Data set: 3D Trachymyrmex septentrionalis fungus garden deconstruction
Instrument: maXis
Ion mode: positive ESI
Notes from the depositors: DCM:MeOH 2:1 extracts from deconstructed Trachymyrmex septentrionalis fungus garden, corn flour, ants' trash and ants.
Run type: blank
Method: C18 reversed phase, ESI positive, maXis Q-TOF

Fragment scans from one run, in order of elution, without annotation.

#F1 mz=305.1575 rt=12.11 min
Peak: 305.1595 / 1.00
Peak: 303.1796 / 0.11
Peak: 303.1478 / 0.05
Peak: 238.8893 / 0.06
Peak: 220.1073 / 0.06
Peak: 214.9900 / 0.06
Peak: 207.0355 / 0.05
Peak: 204.0710 / 0.05
Peak: 151.1127 / 0.05
Peak: 125.1099 / 0.07
Peak: 123.0820 / 0.05

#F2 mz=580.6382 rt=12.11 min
Peak: 578.6581 / 1.00
Peak: 577.3832 / 0.07
Peak: 564.3524 / 0.05
Peak: 537.5565 / 0.06
Peak: 513.2224 / 0.05
Peak: 450.0074 / 0.06
Peak: 431.1107 / 0.06
Peak: 413.2381 / 0.05
Peak: 352.3960 / 0.12
Peak: 342.3756 / 0.05
Peak: 341.3648 / 0.09
Peak: 339.3772 / 0.06
Peak: 338.3672 / 0.09
Peak: 328.3623 / 0.07
Peak: 325.3568 / 0.06
Peak: 324.3437 / 0.17
Peak: 323.3506 / 0.05
Peak: 313.3268 / 0.05
Peak: 312.3224 / 0.09
Peak: 311.3088 / 0.11
Peak: 310.3068 / 0.30
Peak: 301.3309 / 0.08
Peak: 300.3252 / 0.33
Peak: 299.2938 / 0.06
Peak: 298.2921 / 0.06
Peak: 297.3044 / 0.07
Peak: 296.3283 / 0.14
Peak: 296.2984 / 0.13
Peak: 284.3341 / 0.07
Peak: 282.2786 / 0.24
Peak: 268.3011 / 0.21
Peak: 267.2558 / 0.06
Peak: 264.2441 / 0.06
Peak: 226.9515 / 0.05

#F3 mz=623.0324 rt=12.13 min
Peak: 623.0340 / 1.00
Peak: 620.7056 / 0.43
Peak: 602.0339 / 0.04
Peak: 559.0073 / 0.04
Peak: 558.0185 / 0.35
Peak: 541.0118 / 0.08
Peak: 540.0063 / 0.95
Peak: 478.9853 / 0.05
Peak: 477.9889 / 0.39
Peak: 475.9942 / 0.24
Peak: 457.9855 / 0.08
Peak: 455.9831 / 0.21
Peak: 415.9749 / 0.11
Peak: 413.9732 / 0.09
Peak: 411.9880 / 0.04
Peak: 393.9683 / 0.16
Peak: 373.9453 / 0.04
Peak: 353.9589 / 0.06
Peak: 351.9572 / 0.11
Peak: 331.9508 / 0.15
Peak: 291.9388 / 0.05
Peak: 290.0042 / 0.04
Peak: 289.9421 / 0.07
Peak: 287.9520 / 0.05
Peak: 247.9357 / 0.06
Peak: 245.9396 / 0.04
Peak: 204.9757 / 0.04

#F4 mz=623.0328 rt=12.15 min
Peak: 623.0314 / 1.00
Peak: 620.7056 / 0.14
Peak: 559.0252 / 0.05
Peak: 558.0176 / 0.29
Peak: 541.0041 / 0.13
Peak: 540.0056 / 0.96
Peak: 478.9871 / 0.05
Peak: 477.9889 / 0.37
Peak: 475.9890 / 0.25
Peak: 457.9869 / 0.10
Peak: 455.9879 / 0.21
Peak: 415.9768 / 0.12
Peak: 413.9781 / 0.15
Peak: 395.9645 / 0.05
Peak: 393.9696 / 0.22
Peak: 353.9522 / 0.05
Peak: 351.9618 / 0.08
Peak: 333.9413 / 0.04
Peak: 331.9539 / 0.11
Peak: 291.9376 / 0.06
Peak: 290.9272 / 0.06
Peak: 289.9469 / 0.06
Peak: 287.9500 / 0.04
Peak: 269.9357 / 0.04

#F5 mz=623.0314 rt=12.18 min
Peak: 623.0307 / 0.86
Peak: 620.7079 / 0.19
Peak: 559.0168 / 0.05
Peak: 558.0172 / 0.35
Peak: 541.0114 / 0.14
Peak: 540.0064 / 1.00
Peak: 478.9865 / 0.05
Peak: 477.9890 / 0.37
Peak: 475.9941 / 0.24
Peak: 455.9882 / 0.16
Peak: 415.9727 / 0.11
Peak: 413.9768 / 0.18
Peak: 393.9700 / 0.25
Peak: 353.9531 / 0.06
Peak: 351.9586 / 0.09
Peak: 349.9614 / 0.05
Peak: 331.9529 / 0.08
Peak: 329.9520 / 0.05
Peak: 309.9492 / 0.05
Peak: 291.9370 / 0.06
Peak: 289.9417 / 0.08
Peak: 269.9389 / 0.05

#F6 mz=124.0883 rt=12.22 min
Peak: 124.0888 / 1.00
Peak: 122.0981 / 0.07
Peak: 108.0609 / 0.05
Peak: 107.0615 / 0.08

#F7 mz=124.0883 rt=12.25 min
Peak: 124.0888 / 1.00
Peak: 122.0935 / 0.03
Peak: 108.0705 / 0.04
Peak: 107.0657 / 0.10

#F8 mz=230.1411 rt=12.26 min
Peak: 230.1417 / 1.00
Peak: 213.1207 / 0.10
Peak: 212.2415 / 0.04
Peak: 190.1210 / 0.04
Peak: 189.1133 / 0.24
Peak: 188.1183 / 0.03
Peak: 184.1696 / 0.03
Peak: 175.1331 / 0.04
Peak: 172.0875 / 0.23
Peak: 163.0970 / 0.03
Peak: 150.0807 / 0.07
Peak: 149.0840 / 0.48
Peak: 149.0469 / 0.03
Peak: 148.0891 / 0.75
Peak: 147.0799 / 0.03
Peak: 131.0626 / 0.06
Peak: 126.0773 / 0.04
Peak: 125.0929 / 0.10
Peak: 124.0882 / 0.71
Peak: 107.0618 / 0.49

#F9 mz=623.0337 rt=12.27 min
Peak: 623.0330 / 0.94
Peak: 620.7124 / 0.05
Peak: 558.0175 / 0.36
Peak: 541.0118 / 0.12
Peak: 540.0037 / 1.00
Peak: 478.9857 / 0.07
Peak: 477.9907 / 0.49
Peak: 475.9898 / 0.22
Peak: 457.9907 / 0.08
Peak: 455.9879 / 0.16
Peak: 415.9721 / 0.15
Peak: 413.9727 / 0.16
Peak: 395.9626 / 0.07
Peak: 393.9700 / 0.22
Peak: 391.9725 / 0.04
Peak: 373.9639 / 0.07
Peak: 353.9498 / 0.06
Peak: 351.9573 / 0.12
Peak: 349.9668 / 0.06
Peak: 333.9529 / 0.06
Peak: 331.9544 / 0.11
Peak: 329.9615 / 0.06
Peak: 309.9527 / 0.05
Peak: 291.9507 / 0.04
Peak: 289.9429 / 0.08
Peak: 288.9355 / 0.05
Peak: 287.9491 / 0.05

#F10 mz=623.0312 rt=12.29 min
Peak: 623.0350 / 0.93
Peak: 559.0214 / 0.04
Peak: 558.0179 / 0.34
Peak: 541.0071 / 0.09
Peak: 540.0063 / 1.00
Peak: 477.9898 / 0.37
Peak: 475.9944 / 0.21
Peak: 457.9795 / 0.07
Peak: 455.9878 / 0.18
Peak: 415.9763 / 0.12
Peak: 413.9785 / 0.11
Peak: 393.9724 / 0.22
Peak: 373.9634 / 0.05
Peak: 353.9621 / 0.05
Peak: 352.9489 / 0.04
Peak: 351.9607 / 0.08
Peak: 331.9502 / 0.10
Peak: 291.9406 / 0.06
Peak: 289.9434 / 0.06
Peak: 288.9328 / 0.04
Peak: 287.9513 / 0.05
Peak: 269.9388 / 0.04
Peak: 125.9931 / 0.06

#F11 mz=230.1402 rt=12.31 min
Peak: 230.1432 / 1.00
Peak: 228.1654 / 0.01
Peak: 214.1276 / 0.02
Peak: 213.1149 / 0.02
Peak: 190.1232 / 0.04
Peak: 190.0935 / 0.02
Peak: 189.1129 / 0.10
Peak: 176.1060 / 0.02
Peak: 174.0952 / 0.01
Peak: 172.0863 / 0.03
Peak: 149.0823 / 0.16
Peak: 148.0879 / 0.13
Peak: 145.0737 / 0.02
Peak: 131.0602 / 0.03
Peak: 125.0854 / 0.03
Peak: 124.0877 / 0.34
Peak: 108.0607 / 0.02
Peak: 107.0616 / 0.34

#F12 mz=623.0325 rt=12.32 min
Peak: 623.0331 / 1.00
Peak: 559.0176 / 0.04
Peak: 558.0161 / 0.31
Peak: 541.0117 / 0.12
Peak: 540.0059 / 0.88
Peak: 478.9832 / 0.05
Peak: 477.9909 / 0.36
Peak: 475.9969 / 0.21
Peak: 457.9838 / 0.07
Peak: 455.9858 / 0.19
Peak: 415.9721 / 0.14
Peak: 413.9776 / 0.13
Peak: 395.9689 / 0.04
Peak: 393.9714 / 0.22
Peak: 391.9706 / 0.04
Peak: 373.9618 / 0.05
Peak: 353.9576 / 0.06
Peak: 352.9482 / 0.04
Peak: 351.9619 / 0.06
Peak: 333.9517 / 0.04
Peak: 331.9521 / 0.14
Peak: 309.9537 / 0.04
Peak: 291.9359 / 0.05
Peak: 289.9413 / 0.04
Peak: 287.9472 / 0.07
Peak: 269.9376 / 0.06
Peak: 245.9392 / 0.04
